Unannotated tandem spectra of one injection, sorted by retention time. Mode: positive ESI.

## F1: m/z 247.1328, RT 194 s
81.0704	18
95.0857	25
109.1014	38
119.0491	20
119.0853	19
145.0647	34
145.1010	42
147.0803	32
159.0806	20
159.1166	17
168.9174	19
173.0957	24
173.1329	19
186.1038	34
186.9276	37
187.1113	40
201.1270	18
201.1628	23
224.9274	26
229.1221	81
229.1576	29
247.1322	100

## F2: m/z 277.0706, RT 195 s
69.0703	5
81.0703	7
83.0859	8
93.0702	6
95.0859	5
107.0856	6
121.1014	6
159.0804	12
159.1166	5
174.0673	6
175.0754	31
177.0909	6
177.1272	6
187.0755	16
190.0621	14
203.0705	28
205.0859	49
231.0650	100
232.0682	8
233.0805	54
259.0599	31
277.0701	10

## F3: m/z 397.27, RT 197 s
63.9864	20
63.9901	38
81.0703	20
93.0703	25
95.0857	32
98.0966	67
99.1000	20
105.0699	27
107.0856	28
114.0915	41
119.0856	28
121.1013	28
127.0756	27
131.0855	23
133.1012	35
135.1167	19
145.1010	100
147.1166	44
159.1168	36
171.1165	21
173.1323	20
313.1160	26

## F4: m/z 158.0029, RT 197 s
55.9351	27
70.9584	2
72.9376	5
73.9455	3
74.9381	4
78.9975	19
88.9689	5
89.9402	3
90.9481	6
97.0079	26
106.9922	100
107.9506	6
114.9717	4
115.9642	9
117.9348	3
117.9596	7
125.0026	84
125.9611	3
128.9508	36
135.9453	16
146.9613	9
153.9558	5

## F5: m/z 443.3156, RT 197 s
95.0860	50
107.0857	43
109.1014	43
119.0855	60
121.1013	62
133.1011	58
135.1165	43
145.1012	48
147.1167	86
149.1324	50
159.1170	71
161.1325	77
163.1480	33
173.1325	59
175.1482	50
185.1329	32
187.1476	49
189.1643	33
201.1635	100
203.1798	31
215.1791	47
425.3048	42

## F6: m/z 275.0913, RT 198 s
159.0808	5
185.0960	20
187.0752	5
187.1115	8
189.0912	8
201.0904	5
203.1067	10
205.0855	6
211.0751	12
213.0907	10
215.0700	16
229.0858	100
230.0893	10
233.0444	48
233.0796	14
239.0700	5
247.0598	21
247.0963	81
248.0995	8
257.0805	23
260.0675	11
275.0911	95

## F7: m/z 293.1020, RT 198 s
159.1169	1
185.0961	5
187.1114	3
189.0907	2
203.0717	2
203.1070	3
211.0753	2
213.0916	4
215.0702	2
229.0858	28
230.0895	3
231.1015	2
233.0444	16
233.0796	4
234.0479	2
247.0598	7
247.0963	39
248.1001	3
257.0806	9
260.0675	3
275.0912	100
276.0943	11

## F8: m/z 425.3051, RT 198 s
81.0704	36
95.0859	72
107.0858	64
109.1015	73
119.0856	78
121.1013	78
133.1012	100
135.1169	67
145.1012	57
147.1168	76
149.1325	48
159.1168	70
161.1323	64
171.1167	43
173.1325	84
175.1480	55
187.1479	74
189.1632	40
201.1637	79
215.1787	43
407.2953	47
425.3038	58

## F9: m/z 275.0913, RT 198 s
185.0959	18
186.0992	6
187.1120	7
189.0909	6
201.0908	7
203.1065	9
205.0857	6
211.0753	15
213.0910	10
215.0700	17
229.0857	100
230.0892	34
233.0444	48
233.0799	19
234.0475	12
247.0596	19
247.0961	71
248.0996	25
257.0804	22
258.0839	7
260.0673	10
275.0910	80

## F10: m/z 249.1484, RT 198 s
64.9869	10
69.0341	20
81.0702	9
93.0703	100
94.0733	6
95.0860	11
107.0856	9
109.0651	12
111.0806	35
119.0859	12
121.0649	36
133.1010	7
139.0752	29
145.1010	7
175.1118	8
175.1477	13
185.1330	11
203.1428	30
203.9383	6
226.9538	6
231.1378	38
249.1479	93

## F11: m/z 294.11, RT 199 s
64.0173	10
81.0705	3
185.0957	5
187.1117	4
189.0909	4
203.1071	4
213.0910	4
215.0701	4
229.0859	32
230.0895	10
233.0443	18
233.0815	4
234.0476	4
234.9886	9
247.0598	7
247.0964	41
248.0996	11
257.0808	9
258.0837	4
260.0677	3
275.0913	100
276.0947	34

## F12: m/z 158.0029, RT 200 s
55.9351	28
72.9376	5
74.9380	5
76.9335	3
78.9975	18
88.9689	4
89.9403	2
90.9480	6
97.0079	27
106.9922	100
107.9506	6
114.9717	4
115.9642	13
116.0052	2
117.9349	4
117.9596	8
125.0026	90
125.9610	3
128.9508	36
135.9453	17
146.9612	8
153.9557	5

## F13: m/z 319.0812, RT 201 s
143.0854	5
159.0803	5
187.0752	3
188.0830	27
189.0865	2
200.0463	4
203.1065	2
215.0700	34
216.0747	4
228.0414	11
229.0853	2
241.0493	12
243.0649	100
244.0681	10
247.0956	2
259.0600	2
273.0752	13
275.0910	97
276.0944	10
287.0543	5
301.0703	24
302.0737	2

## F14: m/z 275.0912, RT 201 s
143.0855	7
159.0804	7
171.0804	2
172.0517	3
172.0883	3
173.0596	2
187.0754	7
188.0831	36
189.0867	3
200.0468	13
203.0704	2
203.1063	2
215.0344	3
215.0701	39
216.0743	4
228.0415	22
229.0452	2
229.0852	2
243.0650	100
244.0683	9
247.0964	3
275.0912	35

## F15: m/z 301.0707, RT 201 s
62.0192	1
227.0339	1
228.0412	1
229.0476	1
241.0494	1
243.0649	1
255.0288	1
273.0756	25
274.0789	2
301.0705	100

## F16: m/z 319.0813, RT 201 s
143.0857	5
159.0804	5
187.0754	5
188.0832	27
189.0865	7
200.0465	6
215.0702	35
216.0738	9
228.0416	13
229.0453	3
241.0495	12
242.0524	3
243.0651	100
244.0685	29
273.0756	12
274.0789	4
275.0913	88
276.0946	31
277.0970	2
287.0548	5
301.0704	25
302.0739	8

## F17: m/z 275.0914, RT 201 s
143.0856	8
159.0805	8
160.0845	2
172.0520	4
172.0882	3
173.0593	3
187.0753	9
188.0831	42
189.0867	11
200.0468	17
201.0504	4
203.0703	3
215.0377	6
215.0701	42
216.0738	13
228.0416	26
229.0451	7
243.0651	100
244.0685	35
245.0706	3
247.0961	2
275.0912	32

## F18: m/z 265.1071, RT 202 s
176.0831	2
188.0833	2
191.1066	28
192.1098	2
204.0781	4
205.0859	11
219.1015	100
220.1049	8
229.0854	1
247.0964	68
248.0997	7
265.1074	2

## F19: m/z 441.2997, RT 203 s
81.0704	59
93.0703	60
95.0859	100
105.0704	45
107.0859	87
109.1015	68
119.0856	66
121.1013	85
133.1011	57
135.1170	53
145.1009	57
147.1168	68
149.1322	41
159.1167	74
161.1323	68
171.1171	45
173.1322	71
177.1275	40
187.1480	62
377.2850	45
395.2951	45
441.3023	47

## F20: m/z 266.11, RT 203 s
160.0880	1
176.0828	4
177.0895	1
188.0824	2
191.1066	31
192.1098	7
204.0780	5
205.0857	10
206.0893	4
219.1015	100
220.1048	34
221.1080	2
229.0856	1
247.0963	63
248.0996	25
249.1014	2

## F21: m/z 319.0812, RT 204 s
56.9656	2
65.9352	2
65.9382	2
143.0858	5
159.0807	6
172.0884	2
187.0757	3
188.0835	25
200.0467	5
215.0703	33
216.0743	2
228.0417	11
229.0864	2
241.0501	14
243.0650	97
244.0679	8
273.0750	13
275.0911	100
276.0939	10
287.0543	6
301.0705	23
302.0728	2

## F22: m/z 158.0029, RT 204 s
55.9351	26
72.9377	4
73.9455	2
74.9381	4
76.9336	2
78.9976	20
88.9689	5
89.9402	3
90.9481	6
97.0080	27
106.9923	100
107.9508	5
114.9718	4
115.9643	11
117.9350	3
117.9597	8
125.0027	89
125.9611	2
128.9509	35
135.9454	17
146.9613	9
153.9558	5

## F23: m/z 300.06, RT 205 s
215.0702	1
219.0284	3
228.0417	6
229.0452	1
237.0395	1
243.0650	6
244.0690	2
255.0645	3
256.0678	1
271.0598	5
272.0642	3
284.0313	28
285.0347	8
300.0582	100

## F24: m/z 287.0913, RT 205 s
95.0862	1
227.0703	1
243.2101	1
244.0725	2
255.0650	1
256.0725	8
257.0442	3
257.0768	2
272.0677	83
273.0710	28
274.0738	2
287.0911	100

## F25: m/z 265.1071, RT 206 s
64.0152	2
64.0181	14
79.0218	5
81.0704	1
93.0704	2
95.0859	2
109.1015	2
135.1166	1
176.0832	2
188.0834	2
191.1066	28
192.1097	1
204.0782	5
205.0859	11
219.1016	100
220.1044	10
232.0731	1
247.0964	72
248.0997	7
265.1072	1

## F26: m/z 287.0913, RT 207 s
64.9910	2
244.0718	1
256.0724	6
257.0440	2
259.0600	2
272.0676	74
273.0712	8
287.0910	100

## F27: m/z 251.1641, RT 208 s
63.9939	26
81.0704	15
93.0703	26
95.0859	45
107.0857	35
109.1014	100
121.1013	33
123.0805	18
123.1171	24
127.0754	18
133.1012	21
145.1010	20
147.1163	20
149.1325	16
151.1115	27
163.1117	25
173.1322	19
181.1222	55
191.1427	41
215.1420	15
233.1533	41
251.1625	34

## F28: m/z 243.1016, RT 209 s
63.9297	12
63.9334	4
81.0702	2
84.9603	8
143.0853	7
156.0934	16
159.1164	2
169.1009	4
171.1168	21
173.0958	4
181.1010	4
184.0877	17
187.1122	7
197.0960	22
199.1116	71
200.0830	11
200.1145	8
201.0905	8
215.1066	16
225.0909	64
226.0939	7
243.1014	100

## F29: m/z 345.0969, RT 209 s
64.0009	7
107.0488	1
135.0444	2
151.0390	6
163.0389	24
181.0495	21
182.0528	2
183.0651	2
209.0444	100
210.0478	6
215.1434	2
219.0288	3
237.0385	2
257.0815	3
270.0528	2
285.0759	8
295.0605	2
313.0707	5
313.1062	1
339.1371	3

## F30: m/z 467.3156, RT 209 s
95.0859	25
107.0859	32
119.0858	28
121.1013	22
125.0962	23
133.1013	28
135.0805	24
135.1168	19
145.1012	42
147.1169	23
157.1011	100
159.1168	67
161.0962	23
171.1167	28
173.1325	39
177.0911	26
185.1326	22
187.1480	31
197.1324	22
215.1431	20
219.1741	21
247.1692	31

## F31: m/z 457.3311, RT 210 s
81.0704	46
93.0702	42
95.0861	100
107.0859	92
109.1015	63
119.0860	72
121.1015	86
123.0808	55
133.1013	89
135.1172	50
137.0960	42
145.1012	63
147.1169	95
149.1325	41
159.1168	77
161.1327	72
173.1325	70
175.1483	53
185.1326	56
187.1477	45
189.1274	46
203.1433	39

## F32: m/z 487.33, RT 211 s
81.0703	68
95.0859	94
107.0857	89
109.1014	77
119.0857	69
121.1013	82
123.1170	66
133.1012	75
135.0803	59
135.1167	58
145.1012	89
147.1169	60
157.1009	100
158.1044	67
159.1171	98
160.1199	56
161.1328	56
173.1326	75
219.1739	86
220.1775	92
244.1547	89
248.1725	60

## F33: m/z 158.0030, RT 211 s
55.9351	25
72.9377	4
73.9455	2
74.9381	4
76.9334	3
78.9975	18
88.9688	5
89.9402	2
90.9481	5
97.0079	23
106.9922	100
107.9507	5
114.9716	4
115.9642	12
117.9348	4
117.9596	8
125.0026	80
125.9610	2
128.9508	34
135.9453	17
146.9612	7
153.9558	4

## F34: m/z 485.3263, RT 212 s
64.0901	82
95.0858	66
107.0858	54
109.1012	45
119.0857	48
121.1014	58
133.1013	58
135.0811	39
135.1169	38
145.1012	79
147.1170	45
149.0964	46
157.1011	98
159.1168	72
161.0961	40
161.1327	36
173.1328	73
177.0908	38
187.1479	42
215.1431	36
219.1740	100
247.1690	89

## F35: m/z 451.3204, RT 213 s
63.9986	38
93.0703	32
95.0860	66
105.0698	35
107.0858	65
109.1016	46
119.0856	62
121.1012	46
131.0854	47
133.1011	100
135.1166	38
145.1011	68
147.1167	64
157.1012	48
159.1166	71
161.1323	67
171.1167	53
173.1323	63
185.1321	46
187.1480	49
199.1479	42
201.1636	44

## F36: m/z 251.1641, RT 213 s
57.0342	32
81.0704	22
93.0702	20
95.0859	100
107.0859	29
109.1013	20
119.0856	14
121.1013	20
133.1011	57
135.1169	21
145.1011	20
147.1169	22
149.1324	13
151.1118	17
159.1161	27
177.1277	23
187.1478	42
193.1585	13
195.1379	28
205.1583	26
233.1540	31
251.1633	34

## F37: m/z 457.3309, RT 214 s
64.0309	86
81.0703	60
93.0702	46
95.0858	100
107.0858	88
109.1016	91
119.0857	89
121.1013	83
123.0807	53
123.1173	49
133.1013	78
135.1166	67
137.0957	45
145.1013	67
147.1165	67
159.1169	81
161.1324	74
171.1163	47
173.1322	75
185.1327	45
187.1477	55
191.1427	44

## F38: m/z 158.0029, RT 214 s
55.9351	26
63.9614	2
72.9377	4
73.9456	2
74.9380	5
76.9335	2
78.9975	21
88.9688	4
89.9403	2
90.9481	5
97.0080	26
106.9922	100
107.9507	5
114.9717	4
115.9643	12
117.9350	4
117.9597	8
125.0026	84
128.9508	31
135.9453	16
146.9613	8
153.9559	4

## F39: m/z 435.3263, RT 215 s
93.0703	55
95.0859	81
107.0858	68
109.1012	61
119.0856	80
121.1013	73
131.0852	46
133.1012	100
145.1011	59
147.1166	59
157.1013	53
159.1168	77
161.1324	55
171.1166	68
173.1323	77
183.1171	47
185.1327	75
187.1478	60
197.1323	51
199.1483	57
417.3162	58
435.3247	78

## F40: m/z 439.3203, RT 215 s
63.9647	89
81.0704	62
85.0653	58
95.0860	100
107.0859	92
109.1015	93
119.0857	90
121.1014	87
133.1013	94
135.1170	58
145.1012	79
147.1168	79
149.1326	42
159.1168	75
161.1322	82
171.1166	54
173.1324	68
175.1484	58
185.1323	50
187.1476	78
199.1474	42
201.1644	45

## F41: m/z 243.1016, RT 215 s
64.0264	2
84.9602	2
156.0939	2
159.1167	1
169.1010	3
171.1165	3
173.0964	3
179.0857	2
182.0728	1
184.0884	2
187.1117	6
197.0961	23
198.0993	3
199.1118	10
200.0831	11
200.1149	1
201.0907	9
215.1064	15
216.1092	2
225.0909	60
226.0942	7
243.1014	100

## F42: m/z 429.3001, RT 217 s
81.0703	7
95.0860	12
107.0856	10
109.1016	9
119.0857	10
121.1013	23
133.1013	13
135.1170	10
145.1013	12
147.1170	14
159.1163	6
161.1327	10
163.1117	8
175.1483	9
187.1480	18
191.1065	100
192.1100	7
205.1588	13
207.1378	7
209.1171	8
257.1533	18
411.2907	13

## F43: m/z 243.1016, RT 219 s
64.0640	4
64.0678	2
84.9602	3
156.0930	3
159.1167	2
169.1011	3
171.1167	2
173.0958	2
173.1324	2
179.0855	2
184.0879	2
187.1118	7
197.0960	24
198.0996	2
199.1120	10
200.0829	11
201.0906	10
215.1067	17
216.1102	2
225.0909	65
226.0942	8
243.1014	100

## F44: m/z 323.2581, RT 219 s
69.0705	15
81.0703	38
93.0703	22
95.0860	55
105.0702	17
107.0858	33
109.1014	48
119.0857	33
121.1013	62
123.1170	33
133.1014	27
135.1169	56
137.1325	100
149.1326	41
151.1484	15
153.1271	16
161.1325	97
163.1480	11
179.1429	64
269.2256	13
287.2388	15
323.2581	32

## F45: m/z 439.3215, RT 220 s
85.0654	45
95.0860	77
107.0859	64
109.1016	64
119.0859	72
121.1015	79
133.1014	96
135.1170	53
145.1014	64
147.1169	82
157.1013	45
159.1170	77
161.1327	58
171.1170	60
173.1327	100
175.1483	53
185.1327	57
187.1483	54
191.1432	57
199.1483	44
201.1642	45
203.1433	42

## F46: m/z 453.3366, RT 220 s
64.0250	67
81.0705	52
93.0705	44
95.0861	90
105.0703	52
107.0860	88
109.1015	85
119.0859	84
121.1017	94
133.1015	100
135.1172	55
145.1014	73
147.1171	89
157.1012	46
159.1171	74
161.1329	75
171.1173	44
173.1325	63
175.1483	63
185.1324	41
187.1486	54
199.1483	52

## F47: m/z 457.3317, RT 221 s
64.0465	38
81.0704	42
95.0860	69
107.0859	73
109.1017	67
119.0859	59
121.1015	100
123.1172	42
133.1013	75
135.1170	94
145.1013	53
147.1169	69
149.1326	38
159.1170	55
161.1327	61
171.1171	42
173.1328	54
175.1485	95
177.1640	43
185.1329	49
187.1488	45
203.1431	36

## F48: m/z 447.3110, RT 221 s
81.0704	36
93.0705	32
95.0861	50
99.0446	57
107.0859	73
109.1016	42
119.0859	51
121.1015	68
133.1015	43
135.1172	39
145.1011	32
147.1169	73
159.1170	57
173.1324	38
177.1276	58
189.1276	33
201.1278	32
207.1382	47
269.1901	79
287.2006	100
353.2484	31
393.2802	39

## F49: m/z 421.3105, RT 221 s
85.0654	44
95.0860	73
107.0860	52
109.1016	68
119.0859	93
121.1015	60
133.1014	79
145.1015	60
147.1171	53
157.1015	55
159.1170	94
161.1328	57
171.1169	65
173.1327	100
183.1169	40
185.1329	61
187.1483	66
189.1638	40
199.1485	55
201.1640	63
403.2994	55
421.3105	88

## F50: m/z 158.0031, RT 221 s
55.9353	23
63.0030	2
72.9379	4
74.9384	5
76.9338	2
78.9978	20
88.9692	4
89.9405	2
90.9483	5
97.0083	23
106.9926	100
107.9510	5
114.9722	4
115.9646	12
117.9352	3
117.9601	8
125.0030	77
125.9614	2
128.9512	29
135.9458	15
146.9618	6
153.9563	3

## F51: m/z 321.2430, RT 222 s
69.0706	13
81.0705	17
93.0705	13
95.0861	100
105.0703	18
107.0860	21
109.1018	12
119.0859	19
121.1016	22
131.0859	17
133.1014	16
135.0811	7
135.1170	17
145.1013	21
147.1171	17
149.0963	9
149.1327	12
159.1171	15
163.1117	7
173.1328	19
177.1279	9
191.1433	11

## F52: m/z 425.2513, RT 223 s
81.0704	57
95.0860	100
107.0859	71
109.1015	78
119.0858	56
121.1015	78
123.1170	50
133.1013	63
135.1169	62
145.1013	43
147.1169	58
149.1325	43
159.1168	48
161.1325	59
163.1481	41
173.1326	60
175.1481	62
187.1484	54
189.1637	51
203.1794	55
407.2424	52
407.3321	42

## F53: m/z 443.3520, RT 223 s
81.0704	54
93.0704	43
95.0861	97
107.0860	67
109.1015	79
119.0858	91
121.1014	100
123.1171	56
133.1014	79
135.1171	72
145.1013	56
147.1169	66
149.1326	43
159.1170	65
161.1326	83
173.1326	79
175.1483	88
185.1325	36
187.1481	61
189.1638	60
201.1641	49
203.1797	36

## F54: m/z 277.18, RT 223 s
81.0704	12
95.0859	18
97.0652	22
107.0493	8
107.0858	9
109.0651	57
109.1013	11
111.0807	17
121.0650	11
121.1013	68
123.0806	100
131.0858	8
139.1117	32
147.1169	9
149.0959	14
157.1013	9
167.1067	18
173.1324	23
213.1637	47
231.1742	95
232.1783	10
277.1794	35

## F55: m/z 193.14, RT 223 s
72.0449	4
91.0545	2
100.0760	8
109.0651	1
119.0493	100
120.0525	17
193.1416	12

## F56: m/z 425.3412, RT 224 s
81.0704	58
95.0860	100
105.0703	33
107.0859	73
109.1015	86
119.0857	55
121.1015	74
123.1170	43
133.1013	62
135.1169	50
145.1012	40
147.1170	58
149.1326	47
159.1170	51
161.1327	56
163.1484	35
173.1326	57
175.1482	60
187.1483	42
189.1640	44
203.1797	46
217.1951	35

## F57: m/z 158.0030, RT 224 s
55.9351	24
63.0028	2
72.9377	4
73.9455	2
74.9381	4
76.9335	3
78.9975	21
88.9689	4
90.9481	5
97.0080	23
106.9922	100
107.9507	5
114.9717	4
115.9643	12
117.9350	3
117.9596	8
125.0026	83
128.9508	31
135.9454	15
146.9613	7
153.9559	4
158.0028	2

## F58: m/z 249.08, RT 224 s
64.0236	2
64.0274	5
69.0701	3
109.1017	6
111.0810	4
119.0854	3
121.1008	2
131.0852	3
133.1008	2
147.0802	3
159.0802	2
161.0958	3
175.1112	2
177.1272	2
185.0596	5
185.1320	3
203.0703	6
203.1431	3
213.0545	21
231.0650	100
231.1382	2
232.0686	11

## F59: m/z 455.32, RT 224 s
63.9921	93
81.0702	48
93.0703	56
95.0858	98
105.0702	47
107.0858	100
109.1013	77
119.0858	96
121.1014	100
123.1174	56
133.1012	97
135.1168	73
145.1011	65
147.1168	77
157.1009	46
159.1166	84
161.1327	74
171.1162	55
173.1324	70
175.1482	48
187.1481	67
203.1427	50

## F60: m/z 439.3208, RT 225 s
63.9958	56
95.0859	69
107.0860	62
109.1015	70
119.0857	100
121.1015	83
123.0805	59
133.1012	82
135.1172	56
145.1012	76
147.1170	62
159.1169	69
161.1326	73
171.1168	55
173.1325	83
177.1273	58
185.1328	59
187.1480	71
191.1429	48
213.1636	57
403.3003	79
421.3105	80

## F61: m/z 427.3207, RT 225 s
69.0705	32
81.0704	72
93.0702	47
95.0861	100
107.0860	81
109.1013	80
119.0858	55
121.1016	79
123.1167	47
133.1012	59
135.1171	64
145.1011	43
147.1169	64
149.1324	49
159.1168	68
161.1325	51
163.1480	41
173.1325	52
175.1482	46
187.1480	50
189.1633	43
201.1636	53

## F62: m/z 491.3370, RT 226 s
85.0654	44
95.0861	56
97.1016	37
107.0859	64
109.1015	41
119.0861	39
121.1015	56
133.1014	58
135.1167	42
147.1166	35
149.1325	100
161.1322	42
173.1325	67
175.1481	54
177.1275	52
185.1326	33
191.1435	38
203.1431	57
219.1387	38
245.1552	43
263.1637	48
437.3055	48

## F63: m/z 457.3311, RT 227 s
64.0611	39
81.0705	51
93.0704	51
95.0859	88
107.0859	83
109.1014	66
119.0858	78
121.1014	100
123.1170	42
133.1012	80
135.1170	60
145.1010	64
147.1168	71
149.1324	47
159.1168	64
161.1324	62
171.1165	40
173.1324	67
185.1328	46
187.1486	40
189.1274	44
199.1483	42

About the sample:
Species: Euphorbiaceae
Acquired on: Q-Exactive Plus
Preparation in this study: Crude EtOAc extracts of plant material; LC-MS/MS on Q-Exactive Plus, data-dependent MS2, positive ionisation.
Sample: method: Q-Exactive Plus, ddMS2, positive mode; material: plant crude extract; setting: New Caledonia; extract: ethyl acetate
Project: New Caledonian Euphorbiaceae part2
